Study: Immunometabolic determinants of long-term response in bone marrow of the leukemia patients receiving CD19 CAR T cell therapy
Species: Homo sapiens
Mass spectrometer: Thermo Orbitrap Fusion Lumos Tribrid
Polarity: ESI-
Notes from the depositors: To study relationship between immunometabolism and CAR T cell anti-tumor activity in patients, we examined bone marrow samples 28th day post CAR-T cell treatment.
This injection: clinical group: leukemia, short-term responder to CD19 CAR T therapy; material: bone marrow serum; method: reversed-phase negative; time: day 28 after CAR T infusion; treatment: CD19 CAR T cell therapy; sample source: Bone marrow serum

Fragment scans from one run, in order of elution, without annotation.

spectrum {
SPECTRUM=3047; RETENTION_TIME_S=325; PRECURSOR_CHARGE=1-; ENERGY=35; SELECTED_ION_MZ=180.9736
m/z	RA
44.9977	100
49.0035	31
68.9953	6
90.9039	6
92.9195	21
92.9933	46
112.9853	5
136.9829	17
}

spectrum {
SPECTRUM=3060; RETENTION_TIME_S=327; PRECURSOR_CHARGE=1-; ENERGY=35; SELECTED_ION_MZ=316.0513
m/z	RA
57.9752	42
78.9585	66
81.9752	31
96.9860	22
104.0375	20
116.0373	100
122.9846	19
123.9968	49
169.8780	46
197.8731	26
}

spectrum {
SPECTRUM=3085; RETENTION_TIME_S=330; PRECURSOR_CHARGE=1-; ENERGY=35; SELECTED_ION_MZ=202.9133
m/z	RA
45.9624	32
50.9062	32
53.9938	33
75.0048	100
102.0555	32
191.8226	37
}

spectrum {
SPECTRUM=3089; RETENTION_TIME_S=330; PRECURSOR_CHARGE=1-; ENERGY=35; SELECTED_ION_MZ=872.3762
m/z	RA
93.0453	43
243.1458	52
300.1666	53
312.1659	50
406.1788	43
474.2096	44
591.2639	100
807.3286	46
854.3638	48
872.3710	99
}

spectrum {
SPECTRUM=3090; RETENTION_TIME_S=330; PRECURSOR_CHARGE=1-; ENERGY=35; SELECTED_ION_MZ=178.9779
m/z	RA
44.9977	100
47.0078	29
80.9324	4
84.9903	4
90.9976	43
94.9927	4
106.1097	3
134.1536	3
134.9873	20
150.8836	3
}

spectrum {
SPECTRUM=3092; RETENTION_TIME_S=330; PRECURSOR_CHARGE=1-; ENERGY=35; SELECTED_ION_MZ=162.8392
m/z	RA
44.9977	60
54.9781	17
59.0135	22
84.0271	17
92.9951	28
103.0848	18
118.9179	58
118.9919	100
134.9141	18
162.8383	56
}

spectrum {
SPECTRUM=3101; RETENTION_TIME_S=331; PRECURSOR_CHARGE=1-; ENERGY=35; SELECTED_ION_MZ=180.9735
m/z	RA
44.9977	100
49.0035	25
68.9953	6
90.9040	5
92.9194	24
92.9932	47
112.9850	6
136.9829	14
}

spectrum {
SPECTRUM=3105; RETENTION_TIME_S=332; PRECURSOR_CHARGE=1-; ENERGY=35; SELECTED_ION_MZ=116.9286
m/z	RA
73.0290	11
99.9252	100
116.9279	49
}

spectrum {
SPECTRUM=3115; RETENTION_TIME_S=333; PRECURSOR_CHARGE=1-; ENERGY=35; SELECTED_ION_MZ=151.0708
m/z	RA
41.9980	4
44.9979	6
80.0957	3
86.0509	43
88.0665	100
106.0770	65
116.0118	3
118.0204	3
151.0702	12
}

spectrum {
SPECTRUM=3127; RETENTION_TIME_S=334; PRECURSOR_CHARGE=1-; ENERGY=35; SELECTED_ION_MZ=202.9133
m/z	RA
44.9979	100
74.9834	65
143.0348	68
191.0771	65
196.1376	75
}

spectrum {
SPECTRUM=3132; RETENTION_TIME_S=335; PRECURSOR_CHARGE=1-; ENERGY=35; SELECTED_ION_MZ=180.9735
m/z	RA
44.9977	100
49.0035	28
68.9953	5
90.9040	4
92.9194	18
92.9932	41
112.9850	7
136.9828	15
}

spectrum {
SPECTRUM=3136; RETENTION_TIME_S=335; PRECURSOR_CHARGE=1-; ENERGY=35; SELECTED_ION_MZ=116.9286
m/z	RA
73.0290	13
99.9252	100
116.9279	56
}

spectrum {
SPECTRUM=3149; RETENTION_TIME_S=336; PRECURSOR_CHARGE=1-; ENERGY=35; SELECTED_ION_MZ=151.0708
m/z	RA
44.9978	8
66.0036	4
86.0508	31
88.0665	100
106.0770	70
137.0866	3
141.0401	4
147.8105	3
151.0704	10
}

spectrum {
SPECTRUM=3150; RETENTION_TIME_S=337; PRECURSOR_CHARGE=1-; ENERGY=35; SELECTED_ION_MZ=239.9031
m/z	RA
43.9559	89
80.9500	75
123.1213	73
127.9421	79
128.0201	98
134.0485	78
138.0803	100
140.1545	72
149.9074	94
167.9170	81
}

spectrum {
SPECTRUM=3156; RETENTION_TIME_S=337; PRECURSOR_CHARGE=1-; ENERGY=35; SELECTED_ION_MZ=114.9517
m/z	RA
41.9981	6
43.0186	7
44.9977	17
47.0020	19
68.9953	34
97.9308	40
114.9510	100
}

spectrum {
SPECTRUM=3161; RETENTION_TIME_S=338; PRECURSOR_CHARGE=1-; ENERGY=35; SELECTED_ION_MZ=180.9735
m/z	RA
44.9977	100
49.0035	37
68.9953	7
90.9039	4
92.9194	23
92.9933	51
112.9850	5
136.9829	22
}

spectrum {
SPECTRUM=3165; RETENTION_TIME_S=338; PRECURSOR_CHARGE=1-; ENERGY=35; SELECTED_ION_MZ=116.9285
m/z	RA
71.0498	4
73.0290	12
99.9252	100
116.9279	63
}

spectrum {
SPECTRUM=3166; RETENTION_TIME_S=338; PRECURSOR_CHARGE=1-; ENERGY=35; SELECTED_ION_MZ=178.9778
m/z	RA
44.9977	100
47.0078	21
84.9904	4
90.9976	37
92.9956	5
94.9928	4
134.9873	22
139.0490	3
}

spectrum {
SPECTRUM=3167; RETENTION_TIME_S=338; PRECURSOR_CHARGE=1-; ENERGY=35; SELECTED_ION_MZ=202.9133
m/z	RA
54.0262	57
58.0279	64
59.0135	85
75.0048	100
172.1149	78
}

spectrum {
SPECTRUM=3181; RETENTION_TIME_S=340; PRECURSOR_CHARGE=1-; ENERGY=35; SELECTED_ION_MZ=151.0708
m/z	RA
41.9981	18
44.9978	9
61.9631	3
85.9326	3
86.0508	35
88.0665	100
106.0770	62
125.9314	4
151.0700	12
}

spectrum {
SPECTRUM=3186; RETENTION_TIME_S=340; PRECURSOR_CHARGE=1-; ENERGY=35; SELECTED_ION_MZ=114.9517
m/z	RA
41.9981	14
44.9977	21
47.0020	15
47.0038	5
68.9953	25
71.0136	8
75.9898	5
97.9308	32
107.0464	6
114.9510	100
}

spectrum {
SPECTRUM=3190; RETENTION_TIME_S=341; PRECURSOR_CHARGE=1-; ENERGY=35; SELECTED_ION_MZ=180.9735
m/z	RA
44.9977	100
49.0035	26
68.9953	9
90.9040	3
92.9195	17
92.9932	43
112.9850	4
136.9829	18
}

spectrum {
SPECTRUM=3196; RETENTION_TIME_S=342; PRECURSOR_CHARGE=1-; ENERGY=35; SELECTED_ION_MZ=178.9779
m/z	RA
44.9977	100
47.0079	26
68.9955	3
84.9903	5
90.9976	39
92.9954	7
94.9927	5
134.9873	21
169.8220	3
}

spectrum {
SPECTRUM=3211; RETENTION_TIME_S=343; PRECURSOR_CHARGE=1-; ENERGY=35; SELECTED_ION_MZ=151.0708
m/z	RA
44.9978	6
71.9945	4
86.0509	48
88.0665	100
106.0770	68
107.0499	4
128.1215	4
151.0699	7
}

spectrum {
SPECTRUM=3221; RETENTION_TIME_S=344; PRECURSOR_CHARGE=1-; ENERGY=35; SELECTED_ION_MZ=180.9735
m/z	RA
44.9977	100
49.0035	35
68.9954	5
90.9040	4
92.9194	20
92.9933	56
112.9850	7
136.9829	24
}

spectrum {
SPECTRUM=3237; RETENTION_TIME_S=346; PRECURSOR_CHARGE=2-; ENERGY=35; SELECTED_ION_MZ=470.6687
m/z	RA
128.0346	74
141.0663	34
185.0559	77
265.1294	54
283.1398	81
397.1828	42
452.6576	18
461.6624	58
462.1632	20
470.6675	100
}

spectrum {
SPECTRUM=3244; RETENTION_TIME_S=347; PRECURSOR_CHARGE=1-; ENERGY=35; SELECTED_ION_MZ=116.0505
m/z	RA
41.9981	24
44.0138	9
61.0171	8
99.9252	78
116.0499	100
}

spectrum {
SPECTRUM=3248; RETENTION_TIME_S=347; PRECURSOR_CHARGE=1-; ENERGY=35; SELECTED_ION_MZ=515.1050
m/z	RA
153.9618	66
210.9831	100
211.9855	32
228.0134	24
237.0138	32
255.2533	21
341.0444	24
449.8611	26
470.1013	34
480.8824	23
}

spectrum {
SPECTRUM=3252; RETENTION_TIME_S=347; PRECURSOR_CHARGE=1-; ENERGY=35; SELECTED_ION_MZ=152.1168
m/z	RA
48.9651	23
91.0569	23
122.0837	28
152.1160	100
}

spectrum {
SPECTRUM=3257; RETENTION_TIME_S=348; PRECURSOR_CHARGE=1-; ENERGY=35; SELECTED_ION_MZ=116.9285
m/z	RA
71.0498	11
73.0290	10
99.9252	100
116.9279	53
}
